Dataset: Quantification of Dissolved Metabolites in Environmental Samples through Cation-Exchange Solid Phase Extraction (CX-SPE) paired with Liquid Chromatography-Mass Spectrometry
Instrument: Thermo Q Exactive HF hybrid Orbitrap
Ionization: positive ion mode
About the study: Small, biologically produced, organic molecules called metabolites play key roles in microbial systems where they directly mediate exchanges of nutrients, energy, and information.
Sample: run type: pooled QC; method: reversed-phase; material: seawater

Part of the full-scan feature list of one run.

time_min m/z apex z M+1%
9.77 335.280 2.9e5 1 19
9.77 357.261 1.2e5 - -
9.77 380.337 1.0e5 - -
9.77 230.248 7.2e4 - -
9.78 239.623 1.9e5 2 27
9.78 437.175 8.4e4 1 24
9.78 95.050 3.2e5 1 8
9.79 102.092 1.7e5 - -
9.79 424.364 5.7e4 - -
9.79 332.280 2.1e5 1 19
9.79 379.306 1.5e5 - -
9.79 315.253 1.4e5 1 15
9.79 401.288 1.4e5 1 27
9.79 356.280 8.3e4 - -
9.79 274.090 8.2e4 - -
9.79 337.235 6.8e4 - -
9.79 410.052 5.7e4 - -
9.79 458.197 5.1e4 - -
9.80 297.243 1.7e5 1 21
9.80 279.232 1.6e5 1 21
9.80 94.546 1.0e5 - -
9.80 218.130 8.5e4 - -
9.80 331.231 3.0e5 1 20
9.80 274.036 4.7e4 - -
9.81 440.359 3.3e5 1 23
9.81 265.217 4.9e4 - -
9.81 445.314 4.9e4 - -
9.82 484.385 1.1e5 - -
9.82 281.248 8.7e4 - -
9.82 299.034 8.1e4 - -
9.82 287.201 5.0e4 - -
9.82 317.269 4.7e4 - -
9.83 239.107 2.1e5 1 15
9.83 299.258 1.5e5 - -
9.83 219.138 1.0e5 - -
9.84 153.993 5.2e4 - -
9.84 303.232 7.2e4 - -
9.84 528.412 5.9e4 - -
9.85 209.077 1.2e5 - -
9.85 124.041 1.1e5 - -
9.86 234.162 5.0e4 - -
9.86 216.095 1.2e5 - -
9.87 188.564 3.9e5 - -
9.87 267.172 6.8e4 - -
9.88 281.118 5.9e4 - -
9.89 263.107 1.1e5 1 16
9.90 95.050 3.0e5 - -
9.91 200.201 1.3e5 - -
9.91 313.180 1.1e5 - -
9.91 470.233 9.7e4 1 33
9.91 135.097 5.6e4 - -
9.91 218.130 4.9e4 - -
9.92 273.091 7.7e4 2 52
9.92 314.184 4.8e4 - -
9.92 332.280 4.7e4 - -
9.92 442.202 2.1e5 1 34
9.92 502.242 1.9e5 1 31
9.92 102.092 1.6e5 - -
9.92 352.155 7.5e4 - -
9.92 461.215 7.2e4 - -
9.93 279.232 6.6e4 - -
9.93 371.093 3.8e5 - -
9.93 468.166 7.3e4 - -
9.93 374.254 5.5e4 - -
9.94 209.077 1.2e5 - -
9.94 246.578 7.1e4 - -
9.94 267.091 7.5e4 2 43
9.95 430.202 3.1e5 1 29
9.95 102.092 1.6e5 - -
9.95 372.096 9.2e4 - -
9.96 91.030 9.6e4 - -
9.97 111.021 3.3e5 - -
9.97 315.253 1.2e5 - -
9.97 165.068 1.2e5 - -
9.98 302.306 1.9e5 1 22
9.99 274.036 3.0e5 1 11
9.99 167.994 1.6e5 - -
10.00 102.092 1.6e5 - -
10.00 222.544 5.7e4 - -
10.01 124.041 1.1e5 - -
10.01 435.196 4.6e4 - -
10.02 458.197 1.9e5 1 27
10.02 218.102 1.3e5 2 23
10.02 440.175 8.5e4 1 23
10.03 111.021 3.0e5 - -
10.03 303.232 5.4e4 - -
10.05 380.150 1.4e5 1 23
10.05 408.181 8.1e4 - -
10.06 536.244 6.5e4 1 43
10.06 102.041 7.0e4 - -
10.06 298.253 4.5e4 - -
10.07 188.564 3.8e5 - -
10.09 313.228 5.3e4 - -
10.10 239.623 7.3e4 - -
10.10 285.112 2.6e5 1 22
10.10 164.982 4.7e4 - -
10.11 95.050 2.6e5 - -
10.12 488.226 3.5e5 1 26
10.12 336.254 6.6e4 - -
10.12 222.545 5.9e4 - -
10.13 371.093 3.5e5 1 25
10.13 216.096 1.2e5 - -
10.13 255.232 1.1e5 - -
10.13 307.106 4.6e4 - -
10.13 188.564 3.4e5 - -
10.14 347.216 2.2e5 1 21
10.14 94.546 1.1e5 - -
10.15 99.532 6.7e4 - -
10.15 447.200 8.6e4 1 26
10.16 124.041 1.0e5 - -
10.16 279.232 8.8e4 - -
10.16 325.238 7.1e4 - -
10.18 258.280 1.7e5 1 20
10.18 167.549 1.2e5 - -
10.18 95.050 2.8e5 - -
10.18 220.079 4.7e4 - -
10.21 111.021 3.2e5 - -
10.21 222.545 5.9e4 - -
10.22 536.244 6.0e4 1 39
10.22 128.036 4.7e4 - -
10.22 240.631 4.8e4 - -
10.23 240.120 4.7e4 - -
10.23 319.227 2.8e5 1 28
10.23 221.118 1.5e5 - -
10.23 147.044 8.2e4 - -
10.23 259.170 6.9e4 - -
10.24 219.607 5.8e4 - -
10.24 102.092 1.6e5 - -
10.24 458.197 1.3e5 - -
10.26 442.202 2.0e5 1 31
10.26 207.175 7.2e4 - -
10.27 313.228 8.4e4 - -
10.27 470.233 5.4e4 - -
10.28 143.011 3.0e5 - -
10.28 318.301 1.6e5 1 21
10.28 273.091 5.9e4 - -
10.28 620.292 5.3e4 - -
10.28 399.251 2.8e5 1 18
10.29 92.523 4.6e4 - -
10.30 111.021 3.1e5 - -
10.30 148.025 1.4e5 - -
10.30 319.040 6.1e4 - -
10.30 94.546 1.1e5 - -
10.31 322.296 1.9e5 1 21
10.31 124.041 1.0e5 - -
10.31 261.243 6.7e4 - -
10.31 102.027 6.5e4 - -
10.31 305.269 1.2e5 1 20
10.31 358.980 1.2e5 - -
10.31 309.206 9.5e4 - -
10.31 327.251 7.0e4 - -
10.31 222.546 5.8e4 - -
10.31 360.978 5.0e4 - -
10.32 360.181 4.7e4 - -
10.32 350.327 4.5e4 - -
10.33 163.075 1.5e5 - -
10.33 388.212 8.5e4 - -
10.33 365.136 9.2e4 - -
10.34 343.154 8.3e4 1 29
10.34 380.150 8.5e4 - -
10.36 356.280 1.1e5 1 24
10.36 312.254 6.5e4 - -
10.36 400.306 5.3e4 - -
10.37 293.175 1.3e5 1 22
10.37 275.201 7.2e4 - -
10.38 442.202 1.6e5 - -
10.38 470.197 8.6e4 1 38
10.38 470.233 5.4e4 - -
10.39 430.244 6.3e4 - -
10.39 222.548 4.9e4 - -
10.39 251.201 5.2e4 - -
10.40 443.205 4.7e4 - -
10.41 271.227 3.5e5 1 17
10.41 536.244 6.0e4 1 40
10.41 362.306 5.0e4 - -
10.42 300.290 5.9e4 - -
10.43 219.174 2.2e5 1 17
10.43 104.532 8.5e4 - -
10.44 111.021 3.1e5 - -
10.44 376.212 4.8e4 - -
10.45 249.185 2.8e5 1 18
10.45 548.244 4.6e4 - -
10.46 380.078 9.4e4 - -
10.46 293.211 1.5e5 1 20
10.47 564.239 5.7e4 - -
10.48 106.029 1.0e5 - -
10.48 124.041 9.1e4 - -
10.48 219.115 6.3e4 - -
10.48 502.242 2.1e5 1 31
10.49 111.021 3.2e5 - -
10.50 209.077 1.2e5 - -
10.50 461.215 8.4e4 - -
10.51 212.032 7.8e4 - -
10.52 102.092 1.9e5 - -
10.53 347.212 1.6e5 - -
10.53 500.207 5.1e4 - -
10.53 327.253 2.5e5 1 21
10.53 124.041 1.1e5 - -
10.53 168.010 7.5e4 - -
10.53 437.175 7.3e4 1 33
